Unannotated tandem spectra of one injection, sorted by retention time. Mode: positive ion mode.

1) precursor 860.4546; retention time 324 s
peaks = [(761.5250, 9), (613.2604, 9), (593.2442, 17), (579.2791, 16), (578.2827, 13), (577.2808, 14), (510.6894, 9), (376.8770, 10), (360.1396, 9), (359.1406, 9), (341.1282, 13), (329.1353, 19), (312.1320, 12), (311.1261, 100), (306.1645, 11), (289.1472, 9), (190.9512, 9), (99.1050, 10)]

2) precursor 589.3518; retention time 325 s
peaks = [(556.3040, 9), (491.3161, 10), (439.0680, 12), (344.3764, 11), (308.1612, 13), (307.1647, 13), (306.1891, 11), (306.1647, 16), (290.1432, 12), (289.1428, 100), (286.1869, 8), (244.2257, 10), (208.9609, 10), (190.9521, 33), (190.8607, 9), (169.1949, 11), (122.9469, 9), (120.9580, 20)]

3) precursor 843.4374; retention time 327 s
peaks = [(578.2786, 7), (577.2784, 11), (556.2902, 10), (555.1232, 8), (509.3072, 10), (494.1053, 11), (444.0687, 8), (400.1391, 9), (330.1387, 8), (313.1231, 9), (312.1291, 26), (311.1262, 100), (291.1373, 9), (290.1388, 7), (289.1469, 7), (265.0934, 7), (171.1582, 9), (169.1924, 9)]

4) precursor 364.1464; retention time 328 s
peaks = [(361.1822, 23), (361.1444, 24), (359.1407, 52), (343.1689, 19), (343.1382, 25), (342.1372, 27), (341.1341, 100), (323.1541, 26), (323.1184, 37), (305.1049, 22), (280.1854, 21), (197.9650, 30), (190.9481, 28), (172.9429, 67), (154.9338, 43), (138.9250, 23), (136.9232, 21)]

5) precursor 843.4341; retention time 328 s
peaks = [(682.8749, 6), (599.2661, 12), (580.2788, 7), (564.3042, 9), (555.2967, 6), (509.3163, 7), (343.1234, 8), (313.1194, 7), (312.1293, 28), (311.1673, 9), (311.1599, 7), (311.1267, 100), (298.1547, 13), (292.2082, 11), (291.1489, 8), (290.1512, 10), (289.1340, 7), (258.9183, 6)]

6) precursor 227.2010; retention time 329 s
peaks = [(227.2029, 100), (209.1181, 7), (207.7787, 9), (200.2062, 9), (182.0765, 6), (171.1010, 9), (135.1202, 5), (115.0749, 12), (109.1003, 6), (107.0851, 8), (95.0816, 7), (79.0560, 9), (77.8779, 4)]

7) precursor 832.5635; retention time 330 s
peaks = [(556.3000, 7), (555.2916, 11), (548.3476, 10), (544.3560, 8), (329.1389, 7), (306.1705, 12), (300.1249, 7), (289.1461, 49), (288.9717, 8), (268.2203, 8), (267.2150, 10), (266.2100, 100), (265.1128, 7), (226.2095, 7), (180.0781, 7), (120.9561, 10), (120.1372, 8), (90.0648, 8)]

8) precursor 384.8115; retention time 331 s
peaks = [(384.8102, 100), (318.1946, 13), (300.1849, 16), (288.1830, 12), (283.1783, 8), (282.1764, 9), (272.7053, 21), (272.2082, 31), (270.1775, 16), (263.7032, 18), (263.1981, 65), (256.1638, 9), (253.1638, 10), (252.1651, 9), (244.2240, 8), (226.2169, 12), (200.2035, 14), (131.0358, 7)]

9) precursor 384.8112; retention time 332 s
peaks = [(384.8099, 100), (342.1229, 11), (341.1301, 16), (328.2239, 12), (300.1860, 15), (288.1837, 10), (282.1752, 24), (274.1982, 13), (274.0665, 15), (272.2005, 26), (270.1673, 11), (264.2011, 10), (263.7069, 26), (263.2012, 32), (262.1853, 11), (226.2245, 13), (184.0052, 13), (164.0527, 11)]

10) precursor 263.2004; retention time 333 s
peaks = [(226.2128, 49), (127.8783, 100)]

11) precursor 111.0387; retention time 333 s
peaks = [(100.0276, 79), (99.0110, 100), (98.9864, 73), (97.0477, 69), (97.0085, 23)]

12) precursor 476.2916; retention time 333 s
peaks = [(473.2122, 13), (466.1978, 13), (439.2599, 12), (437.0003, 14), (397.3288, 28), (396.3310, 63), (380.3112, 20), (379.3044, 100), (267.2016, 12), (266.2120, 23), (239.1423, 12), (233.1511, 12), (233.0760, 15), (195.1266, 16), (135.1040, 13), (134.0892, 14), (133.0862, 18), (90.0648, 10)]

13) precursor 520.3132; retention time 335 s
peaks = [(473.8347, 6), (472.3229, 5), (441.3613, 29), (440.3590, 100), (425.3333, 12), (424.3367, 15), (423.3322, 81), (422.2690, 5), (284.1742, 6), (283.1721, 10), (274.2569, 5), (229.2204, 7), (195.1207, 9), (177.1127, 20), (134.0883, 8), (133.0863, 26), (89.0604, 6), (85.0977, 5)]

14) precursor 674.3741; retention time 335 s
peaks = [(623.9259, 31), (595.3421, 38), (593.3686, 34), (592.4124, 42), (591.4028, 36), (580.3630, 38), (579.3601, 46), (577.3892, 57), (459.3250, 44), (368.2511, 32), (367.1386, 39), (363.1809, 69), (309.2020, 34), (303.1590, 50), (287.1865, 35), (283.2258, 100), (249.1121, 31), (231.2273, 37)]

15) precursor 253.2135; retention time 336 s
peaks = [(253.2135, 100), (158.0030, 15), (135.1200, 15)]

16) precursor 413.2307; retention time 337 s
peaks = [(385.1541, 8), (367.1493, 8), (355.2181, 8), (305.1983, 11), (291.1858, 11), (271.0955, 10), (260.1767, 13), (217.1083, 12), (214.1452, 10), (179.1561, 4), (124.9876, 8), (119.0853, 13), (104.0516, 12), (103.0506, 100), (102.0879, 10), (102.0497, 12)]

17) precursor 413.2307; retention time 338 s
peaks = [(389.1635, 9), (386.1495, 7), (385.1462, 6), (371.1413, 8), (367.1453, 7), (354.2444, 8), (333.2702, 7), (309.1633, 7), (287.1897, 7), (255.2204, 7), (232.1621, 8), (227.2006, 10), (166.0879, 10), (159.0617, 7), (133.0802, 10), (121.0561, 8), (104.0499, 10), (103.0507, 100)]

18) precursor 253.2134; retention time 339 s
peaks = [(253.2128, 100), (136.0854, 13), (121.0999, 15), (99.0872, 33), (85.1013, 18)]

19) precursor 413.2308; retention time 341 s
peaks = [(397.3007, 5), (371.1427, 8), (359.1263, 14), (355.2296, 7), (336.2751, 5), (331.1328, 5), (327.1941, 5), (309.1916, 4), (303.0628, 5), (299.2162, 6), (287.1900, 6), (227.1997, 17), (124.9966, 6), (122.0228, 4), (104.0639, 5), (104.0474, 9), (103.0499, 100), (102.0659, 7)]

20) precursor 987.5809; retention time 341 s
peaks = [(681.2991, 11), (676.3394, 15), (643.3505, 10), (596.3419, 11), (595.3318, 23), (580.3654, 13), (579.3588, 29), (515.3747, 13), (367.1495, 14), (355.1528, 34), (349.1331, 15), (333.1703, 36), (328.2147, 34), (254.2148, 24), (253.2458, 11), (253.2141, 100), (248.2579, 18), (231.2316, 19)]

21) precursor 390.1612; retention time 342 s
peaks = [(385.1559, 59), (368.1635, 31), (367.1447, 90), (359.2086, 32), (323.2075, 37), (288.1982, 32), (287.1882, 100), (285.1620, 31), (271.2200, 30), (261.1752, 52), (253.2061, 43), (244.1711, 37), (243.1631, 46), (223.1312, 33), (221.1549, 35), (187.0322, 30), (121.0387, 31), (107.0706, 31)]

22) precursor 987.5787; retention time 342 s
peaks = [(676.3456, 29), (643.3504, 27), (596.3313, 17), (595.3400, 20), (579.3577, 24), (564.4014, 19), (563.3880, 19), (515.4315, 24), (515.3676, 17), (385.1530, 20), (367.1435, 24), (355.1523, 38), (349.1329, 19), (333.1731, 61), (328.2181, 33), (254.2136, 37), (253.2142, 100), (248.2621, 17)]

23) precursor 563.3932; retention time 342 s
peaks = [(487.3187, 13), (482.3701, 25), (481.3714, 55), (395.2032, 17), (334.1785, 18), (297.2305, 13), (253.2459, 23), (253.2129, 100), (249.2533, 15), (243.1798, 17), (227.1972, 29), (214.0465, 17), (212.2093, 16), (187.0240, 15), (175.1475, 18), (133.0827, 15), (107.0686, 14), (104.0680, 20)]

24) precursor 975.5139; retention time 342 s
peaks = [(683.3265, 11), (683.2902, 11), (585.3751, 10), (583.3906, 12), (583.3474, 11), (564.3652, 15), (387.1624, 10), (385.1576, 11), (368.1597, 13), (357.1647, 12), (357.1356, 12), (356.1547, 15), (355.1529, 100), (350.1469, 12), (305.2054, 10), (275.2587, 11), (253.2116, 12), (155.1844, 11)]

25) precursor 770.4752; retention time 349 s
peaks = [(421.2228, 14), (417.2703, 6), (416.2626, 15), (399.2409, 7), (341.2613, 14), (337.3188, 8), (336.3122, 50), (335.4043, 5), (320.2893, 20), (319.3262, 6), (319.2840, 100), (257.2486, 6), (209.0069, 6), (151.0974, 19), (133.1033, 4), (133.0867, 8), (89.0638, 10), (85.0995, 5)]

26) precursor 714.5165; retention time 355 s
peaks = [(636.5633, 12), (635.5713, 14), (634.5605, 59), (634.3831, 6), (587.3784, 6), (380.3434, 8), (363.3368, 7), (363.3079, 6), (274.2715, 8), (273.3066, 6), (273.2612, 21), (272.2932, 10), (272.2574, 100), (257.2575, 6), (256.2373, 12), (255.2315, 34), (209.8528, 8), (193.0588, 7)]

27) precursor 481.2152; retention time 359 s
peaks = [(481.2172, 100), (437.1953, 13), (419.2705, 28), (402.2781, 9), (401.2625, 24), (386.3003, 20), (385.2961, 36), (375.2469, 19), (349.2263, 10), (331.2127, 14), (287.1914, 23), (251.0833, 12), (241.1419, 10), (233.0629, 9), (225.1510, 13), (212.1398, 13), (207.0599, 9), (189.0413, 12)]

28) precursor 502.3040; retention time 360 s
peaks = [(443.2677, 5), (425.3607, 5), (424.3586, 13), (407.3343, 30), (365.3481, 5), (365.3193, 4), (364.3160, 19), (363.3843, 7), (363.3107, 100), (239.1139, 4), (195.1232, 18), (177.1106, 8), (133.0856, 13), (113.1344, 6), (85.1013, 4)]

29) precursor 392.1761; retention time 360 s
peaks = [(387.1686, 22), (374.1842, 20), (369.2284, 19), (369.1600, 100), (353.1604, 18), (351.1479, 30), (344.8893, 18), (297.2351, 33), (251.2503, 20), (243.1549, 16), (190.9567, 15), (172.9443, 16), (161.9710, 17), (154.9326, 19), (151.0932, 21), (136.9220, 15), (131.9886, 22), (99.1189, 18)]

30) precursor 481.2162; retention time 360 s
peaks = [(481.2133, 100), (419.3490, 23), (419.2975, 16), (419.2615, 27), (401.2740, 21), (401.2663, 18), (386.2946, 18), (385.2900, 48), (375.2656, 20), (357.2284, 22), (351.1533, 18), (347.2155, 15), (287.1863, 15), (269.1743, 14), (261.1975, 15), (261.1662, 28), (244.1542, 15), (225.1491, 25)]

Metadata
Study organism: Homo sapiens
Mass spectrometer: maXis
Material: personal beauty product
Method: UPLC-Q-TOF maXis positive mode
Study: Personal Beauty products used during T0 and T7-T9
